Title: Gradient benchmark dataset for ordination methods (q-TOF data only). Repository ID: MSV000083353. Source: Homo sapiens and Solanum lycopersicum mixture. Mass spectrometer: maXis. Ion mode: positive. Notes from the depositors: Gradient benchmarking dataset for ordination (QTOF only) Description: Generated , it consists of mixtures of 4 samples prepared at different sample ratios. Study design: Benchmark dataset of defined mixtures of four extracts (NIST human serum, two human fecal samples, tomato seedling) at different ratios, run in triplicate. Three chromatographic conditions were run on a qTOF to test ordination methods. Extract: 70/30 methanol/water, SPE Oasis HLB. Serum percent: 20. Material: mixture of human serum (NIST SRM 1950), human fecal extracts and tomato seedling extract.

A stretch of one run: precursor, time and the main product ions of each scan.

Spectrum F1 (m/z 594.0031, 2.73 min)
| m/z | rel. int. |
|---|---|
| 89.0584 | 360 |
| 124.0803 | 91 |
| 133.0842 | 999 |
| 144.0730 | 86 |
| 177.1113 | 523 |
| 221.1397 | 223 |
| 283.1746 | 109 |
| 299.1736 | 126 |
| 300.1786 | 104 |
| 470.2635 | 183 |

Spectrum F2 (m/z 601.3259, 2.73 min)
| m/z | rel. int. |
|---|---|
| 89.0588 | 255 |
| 133.0835 | 999 |
| 166.0896 | 152 |
| 177.1102 | 862 |
| 199.0900 | 138 |
| 221.1366 | 227 |
| 283.1748 | 128 |
| 481.2660 | 162 |
| 569.3138 | 150 |
| 601.3282 | 238 |

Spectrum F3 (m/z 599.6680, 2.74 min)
| m/z | rel. int. |
|---|---|
| 89.0575 | 283 |
| 117.0879 | 100 |
| 133.0843 | 999 |
| 144.0754 | 98 |
| 146.0928 | 161 |
| 177.1101 | 669 |
| 188.1005 | 108 |
| 221.1372 | 218 |
| 393.2164 | 102 |
| 569.3090 | 107 |

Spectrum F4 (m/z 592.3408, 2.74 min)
| m/z | rel. int. |
|---|---|
| 89.0564 | 318 |
| 102.0651 | 201 |
| 133.0838 | 999 |
| 177.1121 | 718 |
| 221.1372 | 195 |
| 299.1740 | 435 |
| 300.1829 | 517 |
| 301.1823 | 109 |
| 345.1816 | 105 |
| 470.2618 | 255 |

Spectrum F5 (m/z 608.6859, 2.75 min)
| m/z | rel. int. |
|---|---|
| 89.0568 | 257 |
| 102.0675 | 73 |
| 117.0895 | 104 |
| 131.0698 | 76 |
| 133.0846 | 999 |
| 175.0958 | 82 |
| 177.1107 | 468 |
| 178.1156 | 66 |
| 180.0998 | 164 |
| 221.1345 | 147 |

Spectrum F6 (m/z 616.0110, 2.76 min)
| m/z | rel. int. |
|---|---|
| 89.0572 | 318 |
| 102.0629 | 99 |
| 124.0816 | 145 |
| 131.0678 | 97 |
| 133.0847 | 762 |
| 144.0737 | 125 |
| 177.1102 | 999 |
| 221.1357 | 119 |
| 283.1738 | 172 |
| 393.2131 | 115 |

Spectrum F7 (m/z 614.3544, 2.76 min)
| m/z | rel. int. |
|---|---|
| 89.0586 | 378 |
| 133.0842 | 999 |
| 177.1112 | 622 |
| 221.1377 | 234 |
| 283.1760 | 153 |
| 295.0953 | 123 |
| 349.1837 | 212 |
| 393.2009 | 121 |
| 437.2302 | 126 |
| 525.2842 | 164 |

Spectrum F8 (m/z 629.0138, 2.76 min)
| m/z | rel. int. |
|---|---|
| 89.0590 | 376 |
| 121.0626 | 216 |
| 122.0649 | 188 |
| 133.0842 | 999 |
| 166.0895 | 192 |
| 177.1100 | 627 |
| 188.1028 | 175 |
| 221.1384 | 433 |
| 283.1787 | 270 |
| 489.1723 | 290 |

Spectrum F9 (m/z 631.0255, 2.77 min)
| m/z | rel. int. |
|---|---|
| 133.0850 | 999 |
| 144.0752 | 229 |
| 166.0903 | 168 |
| 177.0577 | 284 |
| 177.1114 | 857 |
| 188.1060 | 134 |
| 283.1751 | 170 |
| 287.1493 | 162 |
| 479.2417 | 154 |
| 481.2692 | 164 |

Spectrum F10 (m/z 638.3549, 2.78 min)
| m/z | rel. int. |
|---|---|
| 89.0586 | 290 |
| 133.0841 | 999 |
| 144.0738 | 68 |
| 166.0886 | 92 |
| 177.1094 | 558 |
| 188.1026 | 102 |
| 221.1357 | 92 |
| 301.1142 | 79 |
| 327.2043 | 80 |
| 602.0215 | 205 |

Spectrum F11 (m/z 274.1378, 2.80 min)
| m/z | rel. int. |
|---|---|
| 115.0520 | 530 |
| 119.0469 | 168 |
| 123.0406 | 187 |
| 133.0636 | 196 |
| 143.0487 | 165 |
| 147.0430 | 451 |
| 161.0589 | 292 |
| 171.0411 | 156 |
| 189.0529 | 999 |
| 190.0570 | 207 |

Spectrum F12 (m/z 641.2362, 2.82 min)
| m/z | rel. int. |
|---|---|
| 201.0518 | 117 |
| 265.0840 | 93 |
| 293.0792 | 234 |
| 307.0965 | 317 |
| 323.0903 | 123 |
| 325.1056 | 999 |
| 326.1103 | 179 |
| 351.0845 | 546 |
| 380.1102 | 91 |
| 462.1880 | 103 |

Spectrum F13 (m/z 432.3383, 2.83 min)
| m/z | rel. int. |
|---|---|
| 145.0969 | 193 |
| 161.1315 | 314 |
| 255.2116 | 331 |
| 273.2210 | 657 |
| 412.3204 | 259 |
| 413.3254 | 166 |
| 414.3358 | 999 |
| 415.3352 | 451 |
| 430.3306 | 445 |
| 432.3399 | 168 |

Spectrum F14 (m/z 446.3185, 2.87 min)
| m/z | rel. int. |
|---|---|
| 161.1321 | 421 |
| 255.2097 | 164 |
| 271.2053 | 557 |
| 273.2202 | 341 |
| 274.2268 | 96 |
| 383.2967 | 108 |
| 428.3148 | 999 |
| 429.3177 | 317 |
| 430.3295 | 847 |
| 431.3372 | 143 |

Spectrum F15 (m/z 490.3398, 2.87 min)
| m/z | rel. int. |
|---|---|
| 135.0787 | 276 |
| 147.0797 | 123 |
| 161.1316 | 318 |
| 255.2090 | 251 |
| 273.2211 | 999 |
| 274.2234 | 198 |
| 383.2965 | 109 |
| 412.3194 | 308 |
| 413.3235 | 89 |
| 443.3131 | 181 |

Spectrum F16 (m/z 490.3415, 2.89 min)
| m/z | rel. int. |
|---|---|
| 135.0789 | 262 |
| 147.0782 | 96 |
| 149.0958 | 136 |
| 161.1314 | 339 |
| 255.2091 | 340 |
| 273.2202 | 999 |
| 274.2245 | 251 |
| 383.2920 | 80 |
| 412.3184 | 189 |
| 443.3130 | 127 |

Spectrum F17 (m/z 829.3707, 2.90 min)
| m/z | rel. int. |
|---|---|
| 120.0795 | 137 |
| 146.0623 | 97 |
| 222.1593 | 67 |
| 239.0733 | 68 |
| 250.1543 | 999 |
| 251.1624 | 124 |
| 310.1852 | 190 |
| 338.1806 | 164 |
| 356.2007 | 159 |
| 723.3430 | 117 |

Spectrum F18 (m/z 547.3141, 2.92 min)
| m/z | rel. int. |
|---|---|
| 121.0639 | 39 |
| 123.0426 | 50 |
| 157.0956 | 50 |
| 299.1734 | 999 |
| 300.1818 | 928 |
| 301.1834 | 139 |
| 422.2502 | 68 |
| 423.2500 | 208 |
| 424.2554 | 148 |
| 545.3160 | 44 |

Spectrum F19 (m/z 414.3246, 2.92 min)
| m/z | rel. int. |
|---|---|
| 81.0659 | 352 |
| 98.0954 | 617 |
| 126.1253 | 430 |
| 136.0873 | 359 |
| 158.1017 | 457 |
| 160.0705 | 359 |
| 161.1326 | 999 |
| 273.0407 | 385 |
| 273.2195 | 673 |
| 276.0853 | 352 |

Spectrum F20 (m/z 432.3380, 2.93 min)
| m/z | rel. int. |
|---|---|
| 112.0740 | 116 |
| 161.1309 | 68 |
| 255.2092 | 41 |
| 273.2208 | 42 |
| 414.3354 | 999 |
| 415.3397 | 253 |
| 416.3441 | 80 |

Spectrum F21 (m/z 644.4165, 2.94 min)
| m/z | rel. int. |
|---|---|
| 156.0759 | 107 |
| 175.0408 | 126 |
| 254.1526 | 167 |
| 308.0693 | 265 |
| 323.0973 | 143 |
| 492.3149 | 124 |
| 602.0079 | 210 |
| 608.4099 | 136 |
| 626.4141 | 280 |
| 644.4239 | 999 |

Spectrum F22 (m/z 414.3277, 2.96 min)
| m/z | rel. int. |
|---|---|
| 112.0745 | 999 |
| 133.1002 | 131 |
| 140.1055 | 111 |
| 147.1138 | 95 |
| 161.1313 | 344 |
| 209.0748 | 98 |
| 255.2084 | 208 |
| 273.2201 | 183 |
| 396.3208 | 87 |
| 412.3187 | 82 |

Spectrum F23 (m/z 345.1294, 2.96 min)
| m/z | rel. int. |
|---|---|
| 165.0695 | 209 |
| 166.0768 | 526 |
| 167.0798 | 58 |
| 193.0745 | 52 |
| 201.0452 | 999 |
| 202.0493 | 124 |
| 203.0419 | 210 |
| 204.0425 | 30 |

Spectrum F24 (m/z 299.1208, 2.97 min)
| m/z | rel. int. |
|---|---|
| 105.0684 | 159 |
| 107.0482 | 999 |
| 108.0507 | 100 |
| 119.0497 | 73 |
| 121.0639 | 72 |
| 133.0623 | 607 |
| 134.0658 | 124 |
| 145.0643 | 349 |
| 245.0931 | 115 |
| 263.1052 | 86 |

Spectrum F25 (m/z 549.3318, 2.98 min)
| m/z | rel. int. |
|---|---|
| 299.1744 | 478 |
| 300.1817 | 999 |
| 301.1855 | 202 |
| 424.2587 | 115 |
| 425.2651 | 186 |
| 426.2701 | 59 |

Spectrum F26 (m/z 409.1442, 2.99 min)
| m/z | rel. int. |
|---|---|
| 165.0095 | 280 |
| 170.0597 | 469 |
| 206.0358 | 999 |
| 208.0338 | 312 |
| 208.0592 | 974 |
| 220.0513 | 842 |
| 238.0622 | 563 |
| 260.0464 | 276 |
| 294.0898 | 307 |
| 334.0830 | 498 |

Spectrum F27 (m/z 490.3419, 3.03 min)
| m/z | rel. int. |
|---|---|
| 161.1316 | 261 |
| 255.2103 | 265 |
| 273.2202 | 710 |
| 274.2234 | 122 |
| 383.2925 | 315 |
| 412.3197 | 385 |
| 413.3229 | 117 |
| 430.3302 | 999 |
| 431.3342 | 300 |
| 472.3417 | 168 |

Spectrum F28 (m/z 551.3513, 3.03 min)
| m/z | rel. int. |
|---|---|
| 299.1746 | 362 |
| 300.1818 | 789 |
| 301.1891 | 680 |
| 302.1926 | 127 |
| 424.2583 | 74 |
| 425.2659 | 110 |
| 426.2738 | 999 |
| 427.2775 | 271 |
| 549.3429 | 119 |
| 551.3580 | 433 |

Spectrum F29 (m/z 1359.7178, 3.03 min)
| m/z | rel. int. |
|---|---|
| 187.1467 | 385 |
| 201.1622 | 333 |
| 203.1786 | 410 |
| 235.1324 | 345 |
| 391.2986 | 408 |
| 437.3064 | 999 |
| 438.3074 | 393 |
| 453.3021 | 373 |
| 455.3118 | 761 |
| 481.2953 | 473 |

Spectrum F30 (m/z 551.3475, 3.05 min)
| m/z | rel. int. |
|---|---|
| 299.1752 | 108 |
| 300.1823 | 246 |
| 301.1898 | 714 |
| 302.1938 | 130 |
| 425.2659 | 34 |
| 426.2743 | 999 |
| 427.2778 | 266 |
| 428.2809 | 38 |
| 549.3424 | 32 |

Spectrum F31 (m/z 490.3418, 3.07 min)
| m/z | rel. int. |
|---|---|
| 161.1311 | 196 |
| 255.2100 | 191 |
| 273.2202 | 548 |
| 274.2238 | 111 |
| 383.2935 | 303 |
| 412.3200 | 332 |
| 413.3224 | 99 |
| 430.3301 | 999 |
| 431.3337 | 285 |
| 472.3411 | 158 |

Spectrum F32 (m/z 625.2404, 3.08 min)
| m/z | rel. int. |
|---|---|
| 393.9704 | 43 |
| 475.9928 | 45 |
| 477.9896 | 64 |
| 540.0051 | 149 |
| 541.0084 | 41 |
| 558.0165 | 54 |
| 622.0281 | 999 |
| 623.0313 | 332 |

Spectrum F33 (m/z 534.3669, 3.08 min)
| m/z | rel. int. |
|---|---|
| 281.2240 | 118 |
| 299.2361 | 474 |
| 300.2393 | 104 |
| 317.2458 | 303 |
| 427.3181 | 273 |
| 456.3455 | 336 |
| 457.3441 | 88 |
| 474.3568 | 999 |
| 475.3607 | 315 |
| 516.3681 | 207 |

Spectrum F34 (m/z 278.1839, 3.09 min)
| m/z | rel. int. |
|---|---|
| 105.0684 | 345 |
| 117.0681 | 411 |
| 178.0765 | 314 |
| 179.0844 | 341 |
| 191.0845 | 999 |
| 203.0846 | 329 |
| 204.0919 | 331 |
| 205.0999 | 534 |
| 218.1081 | 608 |
| 233.1312 | 561 |

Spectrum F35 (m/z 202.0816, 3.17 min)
| m/z | rel. int. |
|---|---|
| 103.0534 | 190 |
| 115.0520 | 182 |
| 117.0690 | 385 |
| 118.0703 | 55 |
| 127.0526 | 221 |
| 131.0472 | 66 |
| 145.0632 | 999 |
| 146.0671 | 130 |
| 155.0599 | 655 |
| 156.0609 | 74 |

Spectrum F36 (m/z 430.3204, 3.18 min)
| m/z | rel. int. |
|---|---|
| 112.0746 | 244 |
| 113.0779 | 33 |
| 124.1110 | 58 |
| 161.1309 | 78 |
| 271.2041 | 77 |
| 273.2209 | 32 |
| 412.3194 | 999 |
| 413.3227 | 379 |
| 414.3336 | 143 |

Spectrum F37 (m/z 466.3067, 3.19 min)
| m/z | rel. int. |
|---|---|
| 158.0800 | 291 |
| 199.1458 | 257 |
| 209.1315 | 666 |
| 211.1459 | 223 |
| 213.1623 | 325 |
| 227.1422 | 508 |
| 319.2402 | 606 |
| 337.2514 | 999 |
| 412.2847 | 814 |
| 413.2867 | 279 |

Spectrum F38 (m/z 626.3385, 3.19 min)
| m/z | rel. int. |
|---|---|
| 339.2680 | 43 |
| 414.3011 | 69 |
| 477.9871 | 50 |
| 540.0085 | 45 |
| 541.0099 | 119 |
| 542.0115 | 49 |
| 559.0180 | 50 |
| 622.0283 | 51 |
| 623.0311 | 999 |
| 624.0339 | 281 |

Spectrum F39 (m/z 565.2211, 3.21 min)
| m/z | rel. int. |
|---|---|
| 121.0642 | 134 |
| 171.0426 | 80 |
| 237.0878 | 100 |
| 247.0728 | 248 |
| 263.0677 | 212 |
| 265.0854 | 999 |
| 266.0890 | 188 |
| 291.0638 | 515 |
| 292.0671 | 114 |
| 402.1649 | 123 |

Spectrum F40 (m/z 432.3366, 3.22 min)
| m/z | rel. int. |
|---|---|
| 112.0740 | 151 |
| 161.1317 | 142 |
| 162.1279 | 94 |
| 271.2053 | 102 |
| 273.2237 | 108 |
| 412.3192 | 184 |
| 413.3215 | 96 |
| 414.3358 | 999 |
| 415.3358 | 146 |
| 430.3282 | 107 |

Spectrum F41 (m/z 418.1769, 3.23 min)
| m/z | rel. int. |
|---|---|
| 105.0673 | 52 |
| 130.0636 | 474 |
| 131.0682 | 52 |
| 145.1023 | 51 |
| 161.1325 | 80 |
| 244.0952 | 999 |
| 245.0957 | 109 |
| 287.1084 | 47 |
| 289.1301 | 473 |
| 290.1321 | 118 |

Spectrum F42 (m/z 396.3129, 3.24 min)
| m/z | rel. int. |
|---|---|
| 113.0604 | 664 |
| 121.0648 | 739 |
| 133.0622 | 725 |
| 147.0431 | 999 |
| 152.1397 | 869 |
| 157.0727 | 561 |
| 164.1434 | 637 |
| 185.1383 | 637 |
| 189.0426 | 561 |
| 333.1650 | 664 |

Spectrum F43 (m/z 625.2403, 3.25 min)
| m/z | rel. int. |
|---|---|
| 307.0959 | 58 |
| 325.1062 | 154 |
| 351.0856 | 81 |
| 393.9696 | 44 |
| 477.9886 | 67 |
| 540.0059 | 159 |
| 541.0093 | 48 |
| 558.0159 | 48 |
| 622.0281 | 999 |
| 623.0314 | 345 |

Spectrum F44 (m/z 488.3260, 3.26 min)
| m/z | rel. int. |
|---|---|
| 135.0814 | 436 |
| 161.1318 | 555 |
| 255.2093 | 512 |
| 271.2031 | 999 |
| 273.2181 | 940 |
| 381.2793 | 288 |
| 410.3029 | 547 |
| 412.3186 | 377 |
| 428.3159 | 848 |
| 443.3125 | 246 |

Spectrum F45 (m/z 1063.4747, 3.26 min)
| m/z | rel. int. |
|---|---|
| 145.0485 | 60 |
| 163.0599 | 122 |
| 295.1027 | 143 |
| 325.1127 | 116 |
| 331.2269 | 175 |
| 409.2686 | 65 |
| 427.2856 | 149 |
| 445.2937 | 999 |
| 446.2971 | 237 |
| 607.3444 | 113 |

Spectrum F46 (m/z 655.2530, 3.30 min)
| m/z | rel. int. |
|---|---|
| 121.0618 | 112 |
| 177.0517 | 207 |
| 201.0552 | 182 |
| 265.0857 | 157 |
| 293.0788 | 119 |
| 307.0953 | 224 |
| 308.0675 | 113 |
| 325.1057 | 999 |
| 326.1067 | 223 |
| 351.0858 | 551 |

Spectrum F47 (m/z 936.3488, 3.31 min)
| m/z | rel. int. |
|---|---|
| 471.1472 | 221 |
| 512.1683 | 173 |
| 608.2255 | 163 |
| 634.2021 | 552 |
| 635.2106 | 205 |
| 771.2928 | 653 |
| 772.3016 | 162 |
| 799.2826 | 999 |
| 800.2844 | 499 |
| 801.2913 | 179 |

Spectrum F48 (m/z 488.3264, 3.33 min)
| m/z | rel. int. |
|---|---|
| 161.1310 | 284 |
| 271.2052 | 857 |
| 272.2074 | 186 |
| 381.2789 | 328 |
| 410.3044 | 386 |
| 411.3057 | 118 |
| 428.3151 | 999 |
| 429.3178 | 280 |
| 430.3280 | 192 |
| 470.3255 | 125 |

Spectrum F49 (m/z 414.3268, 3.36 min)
| m/z | rel. int. |
|---|---|
| 121.0989 | 145 |
| 147.1164 | 214 |
| 157.1002 | 345 |
| 159.1155 | 199 |
| 175.1103 | 206 |
| 253.1944 | 925 |
| 254.1974 | 181 |
| 271.2049 | 737 |
| 396.3261 | 999 |
| 397.3301 | 234 |

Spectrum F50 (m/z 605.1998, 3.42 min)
| m/z | rel. int. |
|---|---|
| 315.0483 | 153 |
| 316.0584 | 43 |
| 406.0863 | 54 |
| 479.1235 | 53 |
| 480.1288 | 999 |
| 480.2520 | 31 |
| 481.1269 | 238 |
| 482.1321 | 65 |
| 605.2075 | 37 |

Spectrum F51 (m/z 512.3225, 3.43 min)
| m/z | rel. int. |
|---|---|
| 104.1054 | 169 |
| 123.0385 | 39 |
| 184.0721 | 999 |
| 185.0755 | 46 |
| 270.1194 | 48 |
| 494.3292 | 69 |

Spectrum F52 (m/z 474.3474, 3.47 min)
| m/z | rel. int. |
|---|---|
| 149.0944 | 172 |
| 161.1314 | 323 |
| 163.1110 | 128 |
| 255.2100 | 308 |
| 273.2204 | 999 |
| 274.2242 | 215 |
| 385.3099 | 269 |
| 396.3257 | 158 |
| 414.3355 | 868 |
| 415.3391 | 267 |

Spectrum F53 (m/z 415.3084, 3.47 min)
| m/z | rel. int. |
|---|---|
| 147.1160 | 165 |
| 159.1138 | 186 |
| 161.1311 | 773 |
| 162.1343 | 173 |
| 253.1947 | 194 |
| 255.2093 | 756 |
| 256.2162 | 155 |
| 273.2202 | 999 |
| 398.3416 | 725 |
| 399.3459 | 278 |

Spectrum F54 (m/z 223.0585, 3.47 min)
| m/z | rel. int. |
|---|---|
| 151.0229 | 79 |
| 169.0339 | 232 |
| 190.9999 | 789 |
| 191.9973 | 149 |
| 192.9978 | 157 |
| 196.9775 | 127 |
| 207.0299 | 726 |
| 208.0330 | 241 |
| 209.0112 | 999 |
| 210.0124 | 203 |

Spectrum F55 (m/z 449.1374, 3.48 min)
| m/z | rel. int. |
|---|---|
| 86.0569 | 137 |
| 258.0345 | 125 |
| 286.0264 | 847 |
| 287.0333 | 102 |
| 288.0256 | 146 |
| 337.0248 | 999 |
| 338.0232 | 166 |
| 393.0893 | 369 |
| 394.0874 | 110 |
| 397.3105 | 94 |

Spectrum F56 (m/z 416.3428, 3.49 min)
| m/z | rel. int. |
|---|---|
| 147.1154 | 188 |
| 159.1153 | 120 |
| 161.1313 | 999 |
| 162.1348 | 122 |
| 255.2100 | 733 |
| 256.2134 | 143 |
| 273.2204 | 948 |
| 274.2240 | 179 |
| 398.3405 | 909 |
| 399.3437 | 260 |

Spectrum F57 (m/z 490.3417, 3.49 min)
| m/z | rel. int. |
|---|---|
| 255.2101 | 336 |
| 273.2205 | 495 |
| 274.2246 | 89 |
| 383.2931 | 289 |
| 384.2975 | 87 |
| 412.3201 | 291 |
| 413.3215 | 92 |
| 430.3305 | 999 |
| 431.3339 | 276 |
| 472.3397 | 140 |

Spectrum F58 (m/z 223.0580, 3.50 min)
| m/z | rel. int. |
|---|---|
| 169.0347 | 185 |
| 190.9984 | 475 |
| 192.0009 | 101 |
| 196.9769 | 92 |
| 207.0335 | 620 |
| 208.0310 | 118 |
| 209.0100 | 999 |
| 210.0104 | 197 |
| 214.9830 | 111 |
| 217.0017 | 75 |

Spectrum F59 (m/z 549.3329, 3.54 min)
| m/z | rel. int. |
|---|---|
| 245.1684 | 115 |
| 257.1629 | 414 |
| 285.1597 | 174 |
| 286.1619 | 107 |
| 299.1732 | 268 |
| 300.1843 | 999 |
| 301.1871 | 126 |
| 424.2572 | 819 |
| 425.2627 | 272 |
| 547.3456 | 111 |

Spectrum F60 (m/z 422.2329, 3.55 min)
| m/z | rel. int. |
|---|---|
| 108.0807 | 89 |
| 130.0634 | 999 |
| 131.0678 | 120 |
| 150.0891 | 54 |
| 168.1028 | 271 |
| 169.1055 | 61 |
| 180.1007 | 333 |
| 286.0271 | 55 |
| 293.1887 | 54 |
| 295.1417 | 48 |

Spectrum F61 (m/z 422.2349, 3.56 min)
| m/z | rel. int. |
|---|---|
| 130.0633 | 999 |
| 131.0676 | 130 |
| 150.0902 | 68 |
| 168.1008 | 310 |
| 180.1009 | 290 |
| 258.0306 | 49 |
| 286.0270 | 180 |
| 288.0256 | 53 |
| 293.1910 | 67 |
| 295.1426 | 50 |

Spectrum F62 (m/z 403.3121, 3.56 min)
| m/z | rel. int. |
|---|---|
| 133.0988 | 55 |
| 145.1000 | 93 |
| 161.1308 | 47 |
| 197.1277 | 53 |
| 199.1477 | 76 |
| 213.1647 | 84 |
| 227.1830 | 56 |
| 385.3088 | 79 |
| 400.3574 | 772 |
| 401.3602 | 999 |

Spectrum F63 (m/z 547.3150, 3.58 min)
| m/z | rel. int. |
|---|---|
| 255.1485 | 408 |
| 256.1510 | 69 |
| 362.2201 | 40 |
| 422.2432 | 999 |
| 423.2463 | 302 |
| 424.2501 | 49 |

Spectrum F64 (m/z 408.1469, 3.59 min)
| m/z | rel. int. |
|---|---|
| 107.0837 | 98 |
| 188.1051 | 106 |
| 190.1204 | 216 |
| 206.0840 | 104 |
| 263.0803 | 999 |
| 264.0851 | 184 |
| 281.0899 | 255 |
| 309.0900 | 233 |
| 319.1468 | 116 |
| 339.2232 | 169 |

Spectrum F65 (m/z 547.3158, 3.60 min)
| m/z | rel. int. |
|---|---|
| 255.1484 | 463 |
| 256.1509 | 98 |
| 362.2223 | 43 |
| 422.2427 | 999 |
| 423.2466 | 292 |
| 424.2499 | 45 |

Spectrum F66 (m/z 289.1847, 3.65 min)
| m/z | rel. int. |
|---|---|
| 199.0868 | 593 |
| 213.1010 | 641 |
| 228.1261 | 535 |
| 229.1327 | 287 |
| 243.1491 | 999 |
| 257.1659 | 563 |
| 258.1714 | 649 |
| 259.1446 | 341 |
| 259.1754 | 175 |
| 260.1470 | 195 |

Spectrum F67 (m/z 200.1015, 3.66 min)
| m/z | rel. int. |
|---|---|
| 80.0481 | 36 |
| 106.0659 | 78 |
| 107.0703 | 86 |
| 108.0409 | 115 |
| 109.0508 | 999 |
| 110.0507 | 71 |
| 184.0754 | 50 |
| 185.0799 | 152 |
| 186.0851 | 72 |
| 198.0948 | 46 |

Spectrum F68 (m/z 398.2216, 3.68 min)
| m/z | rel. int. |
|---|---|
| 115.9600 | 344 |
| 133.9684 | 482 |
| 151.9780 | 203 |
| 226.2157 | 361 |
| 257.2107 | 999 |
| 258.2132 | 190 |
| 339.2211 | 319 |
| 381.3133 | 159 |
| 393.9673 | 162 |
| 396.3247 | 252 |

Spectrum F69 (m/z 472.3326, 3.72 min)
| m/z | rel. int. |
|---|---|
| 149.0948 | 158 |
| 161.1319 | 380 |
| 271.2049 | 999 |
| 272.2053 | 200 |
| 383.2942 | 220 |
| 394.3065 | 124 |
| 412.3202 | 750 |
| 413.3219 | 186 |
| 454.3336 | 118 |
| 472.3395 | 292 |

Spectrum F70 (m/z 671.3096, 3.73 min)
| m/z | rel. int. |
|---|---|
| 120.0459 | 221 |
| 123.0413 | 197 |
| 203.0518 | 261 |
| 233.0881 | 202 |
| 285.1027 | 235 |
| 378.1479 | 221 |
| 397.1537 | 200 |
| 509.2718 | 999 |
| 510.2755 | 306 |
| 668.2809 | 226 |

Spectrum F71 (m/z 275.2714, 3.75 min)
| m/z | rel. int. |
|---|---|
| 88.0736 | 169 |
| 102.0895 | 149 |
| 105.0662 | 37 |
| 106.0840 | 471 |
| 137.0551 | 40 |
| 212.2329 | 74 |
| 230.2467 | 278 |
| 245.1624 | 49 |
| 256.2621 | 999 |
| 257.2690 | 107 |

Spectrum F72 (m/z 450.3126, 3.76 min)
| m/z | rel. int. |
|---|---|
| 135.1145 | 257 |
| 158.0804 | 358 |
| 161.1307 | 429 |
| 175.1478 | 504 |
| 201.1627 | 621 |
| 215.1774 | 375 |
| 321.2556 | 505 |
| 339.2672 | 928 |
| 414.2990 | 999 |
| 415.3012 | 309 |

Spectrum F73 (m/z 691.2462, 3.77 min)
| m/z | rel. int. |
|---|---|
| 278.1523 | 403 |
| 539.2464 | 422 |
| 540.0101 | 661 |
| 601.2269 | 691 |
| 602.0225 | 395 |
| 632.2455 | 706 |
| 633.2211 | 380 |
| 660.2408 | 395 |
| 675.9369 | 372 |
| 676.2365 | 999 |

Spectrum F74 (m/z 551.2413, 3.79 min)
| m/z | rel. int. |
|---|---|
| 121.0985 | 269 |
| 135.1149 | 423 |
| 145.0983 | 226 |
| 149.1322 | 226 |
| 159.1178 | 210 |
| 215.1790 | 903 |
| 216.1810 | 177 |
| 233.1898 | 999 |
| 234.1930 | 173 |
| 325.2374 | 240 |

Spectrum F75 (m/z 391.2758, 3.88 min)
| m/z | rel. int. |
|---|---|
| 147.1158 | 293 |
| 159.1152 | 197 |
| 161.1296 | 215 |
| 199.1481 | 300 |
| 201.1614 | 247 |
| 213.1627 | 208 |
| 215.1789 | 999 |
| 309.2584 | 283 |
| 327.2673 | 504 |
| 355.2606 | 246 |

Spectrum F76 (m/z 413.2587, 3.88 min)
| m/z | rel. int. |
|---|---|
| 107.0821 | 525 |
| 145.0993 | 492 |
| 149.1299 | 999 |
| 159.1140 | 815 |
| 187.1382 | 492 |
| 213.1616 | 793 |
| 215.1763 | 573 |
| 271.2332 | 595 |
| 331.2177 | 532 |
| 398.3405 | 580 |

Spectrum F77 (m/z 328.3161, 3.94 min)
| m/z | rel. int. |
|---|---|
| 129.0689 | 51 |
| 170.1533 | 59 |
| 175.0360 | 189 |
| 176.0379 | 64 |
| 186.2197 | 120 |
| 188.1634 | 171 |
| 189.1621 | 63 |
| 199.1500 | 52 |
| 326.2454 | 60 |
| 328.3187 | 999 |

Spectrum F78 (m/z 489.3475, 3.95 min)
| m/z | rel. int. |
|---|---|
| 145.0996 | 178 |
| 175.1445 | 186 |
| 177.1606 | 311 |
| 187.1465 | 262 |
| 189.1629 | 409 |
| 201.1638 | 597 |
| 203.1800 | 186 |
| 205.1570 | 999 |
| 219.1766 | 347 |
| 407.3297 | 374 |

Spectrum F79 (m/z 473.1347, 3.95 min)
| m/z | rel. int. |
|---|---|
| 133.1011 | 447 |
| 147.1151 | 326 |
| 165.0888 | 333 |
| 175.1455 | 557 |
| 187.1458 | 334 |
| 189.1648 | 704 |
| 201.1627 | 999 |
| 203.1803 | 407 |
| 205.1569 | 695 |
| 407.3331 | 425 |

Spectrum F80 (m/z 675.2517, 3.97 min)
| m/z | rel. int. |
|---|---|
| 555.1921 | 257 |
| 556.1905 | 149 |
| 617.2305 | 154 |
| 643.2347 | 163 |
| 644.2443 | 370 |
| 645.2458 | 207 |
| 646.2426 | 171 |
| 660.2430 | 999 |
| 661.2458 | 408 |
| 662.2467 | 156 |

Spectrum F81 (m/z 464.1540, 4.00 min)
| m/z | rel. int. |
|---|---|
| 110.1033 | 155 |
| 255.1147 | 366 |
| 256.1286 | 170 |
| 257.1327 | 341 |
| 270.1385 | 999 |
| 271.1430 | 374 |
| 282.1400 | 352 |
| 296.1574 | 636 |
| 297.1613 | 454 |
| 386.1907 | 298 |

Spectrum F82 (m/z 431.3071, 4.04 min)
| m/z | rel. int. |
|---|---|
| 105.0689 | 120 |
| 133.0630 | 999 |
| 147.1160 | 116 |
| 159.1177 | 110 |
| 161.1351 | 126 |
| 173.1315 | 133 |
| 253.1919 | 153 |
| 271.2050 | 404 |
| 272.2109 | 103 |
| 289.2159 | 119 |

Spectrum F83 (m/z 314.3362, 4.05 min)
| m/z | rel. int. |
|---|---|
| 131.0475 | 235 |
| 156.1708 | 271 |
| 172.0971 | 226 |
| 174.1839 | 570 |
| 186.2200 | 999 |
| 199.0640 | 156 |
| 294.1059 | 172 |
| 298.2813 | 295 |

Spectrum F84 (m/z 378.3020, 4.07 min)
| m/z | rel. int. |
|---|---|
| 95.0586 | 80 |
| 305.2959 | 999 |
| 306.2977 | 219 |
| 313.2043 | 72 |
| 317.2997 | 88 |
| 332.3025 | 426 |
| 333.3053 | 94 |
| 334.3200 | 254 |
| 337.1998 | 80 |
| 378.3053 | 215 |

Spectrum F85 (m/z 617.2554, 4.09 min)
| m/z | rel. int. |
|---|---|
| 265.0075 | 71 |
| 283.0182 | 999 |
| 284.0178 | 115 |
| 335.2611 | 334 |
| 336.2633 | 77 |
| 455.9809 | 76 |
| 475.9949 | 84 |
| 477.9963 | 76 |
| 540.0040 | 268 |
| 558.0233 | 149 |

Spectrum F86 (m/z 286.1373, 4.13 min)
| m/z | rel. int. |
|---|---|
| 115.0524 | 187 |
| 135.0425 | 219 |
| 143.0480 | 208 |
| 159.0435 | 55 |
| 171.0434 | 175 |
| 173.0587 | 79 |
| 201.0541 | 999 |
| 202.0572 | 135 |

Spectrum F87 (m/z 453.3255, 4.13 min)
| m/z | rel. int. |
|---|---|
| 119.0851 | 340 |
| 145.1006 | 370 |
| 159.1157 | 350 |
| 187.1468 | 452 |
| 189.1635 | 755 |
| 201.1635 | 999 |
| 213.1622 | 327 |
| 215.1780 | 309 |
| 219.1747 | 320 |
| 407.3268 | 306 |

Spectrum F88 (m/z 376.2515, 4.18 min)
| m/z | rel. int. |
|---|---|
| 133.0996 | 210 |
| 147.1146 | 192 |
| 208.1427 | 228 |
| 209.1288 | 615 |
| 218.1273 | 252 |
| 275.1732 | 314 |
| 292.2016 | 863 |
| 293.1851 | 494 |
| 302.1844 | 999 |
| 357.2788 | 265 |

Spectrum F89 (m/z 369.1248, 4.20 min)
| m/z | rel. int. |
|---|---|
| 117.0306 | 129 |
| 145.0277 | 718 |
| 146.0318 | 95 |
| 149.0591 | 125 |
| 161.0585 | 202 |
| 177.0537 | 999 |
| 178.0567 | 76 |
| 225.0908 | 88 |
| 253.0873 | 204 |
| 285.1117 | 129 |

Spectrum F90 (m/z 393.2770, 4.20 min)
| m/z | rel. int. |
|---|---|
| 149.0141 | 66 |
| 195.1265 | 50 |
| 209.1298 | 74 |
| 292.2036 | 146 |
| 293.1903 | 108 |
| 302.1868 | 267 |
| 303.1882 | 55 |
| 355.2668 | 57 |
| 376.2590 | 999 |
| 377.2596 | 163 |

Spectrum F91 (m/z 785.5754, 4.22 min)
| m/z | rel. int. |
|---|---|
| 135.1161 | 51 |
| 221.1485 | 46 |
| 243.2099 | 54 |
| 339.2683 | 101 |
| 340.2729 | 48 |
| 357.2787 | 999 |
| 358.2816 | 189 |
| 359.2861 | 46 |
| 376.2870 | 63 |
| 415.2764 | 98 |

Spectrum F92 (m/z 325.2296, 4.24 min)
| m/z | rel. int. |
|---|---|
| 93.0686 | 503 |
| 95.0842 | 604 |
| 105.0689 | 577 |
| 107.0842 | 685 |
| 121.0996 | 642 |
| 131.0832 | 768 |
| 135.1156 | 766 |
| 145.0997 | 480 |
| 159.1167 | 581 |
| 215.1786 | 999 |

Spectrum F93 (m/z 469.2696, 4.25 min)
| m/z | rel. int. |
|---|---|
| 93.0692 | 280 |
| 97.0272 | 281 |
| 119.0819 | 236 |
| 121.1018 | 277 |
| 127.0391 | 276 |
| 145.0998 | 316 |
| 159.1163 | 272 |
| 173.1327 | 240 |
| 215.1788 | 267 |
| 307.2266 | 999 |

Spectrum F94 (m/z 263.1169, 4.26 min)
| m/z | rel. int. |
|---|---|
| 98.9727 | 238 |
| 112.9881 | 266 |
| 116.9834 | 138 |
| 131.0002 | 905 |
| 149.0111 | 999 |
| 158.9956 | 88 |
| 167.0213 | 402 |
| 177.0067 | 94 |
| 191.0228 | 238 |
| 227.0239 | 89 |

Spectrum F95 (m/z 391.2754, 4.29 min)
| m/z | rel. int. |
|---|---|
| 145.0998 | 703 |
| 147.1159 | 187 |
| 149.1312 | 259 |
| 199.1473 | 357 |
| 201.1629 | 214 |
| 213.1620 | 244 |
| 215.1788 | 290 |
| 309.2570 | 999 |
| 337.2530 | 212 |
| 355.2621 | 443 |

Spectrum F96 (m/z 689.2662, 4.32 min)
| m/z | rel. int. |
|---|---|
| 497.1865 | 187 |
| 556.2036 | 179 |
| 557.2054 | 205 |
| 657.2546 | 412 |
| 658.2593 | 999 |
| 659.2626 | 618 |
| 660.2599 | 302 |
| 661.2712 | 161 |
| 671.2693 | 700 |
| 672.2779 | 357 |

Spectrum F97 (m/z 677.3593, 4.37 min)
| m/z | rel. int. |
|---|---|
| 121.0995 | 86 |
| 135.1147 | 125 |
| 149.1317 | 108 |
| 163.1479 | 97 |
| 173.1312 | 107 |
| 243.2101 | 220 |
| 261.2207 | 999 |
| 262.2239 | 201 |
| 335.2578 | 243 |
| 353.2677 | 175 |

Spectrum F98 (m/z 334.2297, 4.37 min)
| m/z | rel. int. |
|---|---|
| 86.0940 | 622 |
| 91.0531 | 310 |
| 107.0858 | 150 |
| 109.1021 | 192 |
| 112.0737 | 348 |
| 123.0421 | 999 |
| 133.0982 | 146 |
| 135.1161 | 197 |
| 149.0618 | 141 |
| 224.2006 | 287 |

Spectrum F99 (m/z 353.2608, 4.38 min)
| m/z | rel. int. |
|---|---|
| 93.0681 | 529 |
| 95.0824 | 470 |
| 107.0841 | 676 |
| 109.1000 | 381 |
| 121.0986 | 341 |
| 131.0824 | 619 |
| 135.1140 | 334 |
| 159.1142 | 305 |
| 173.1324 | 334 |
| 261.2210 | 999 |

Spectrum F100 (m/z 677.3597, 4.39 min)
| m/z | rel. int. |
|---|---|
| 121.1001 | 92 |
| 135.1155 | 132 |
| 149.1311 | 138 |
| 159.1152 | 87 |
| 173.1316 | 117 |
| 243.2100 | 245 |
| 261.2211 | 999 |
| 262.2236 | 170 |
| 335.2578 | 254 |
| 353.2689 | 164 |
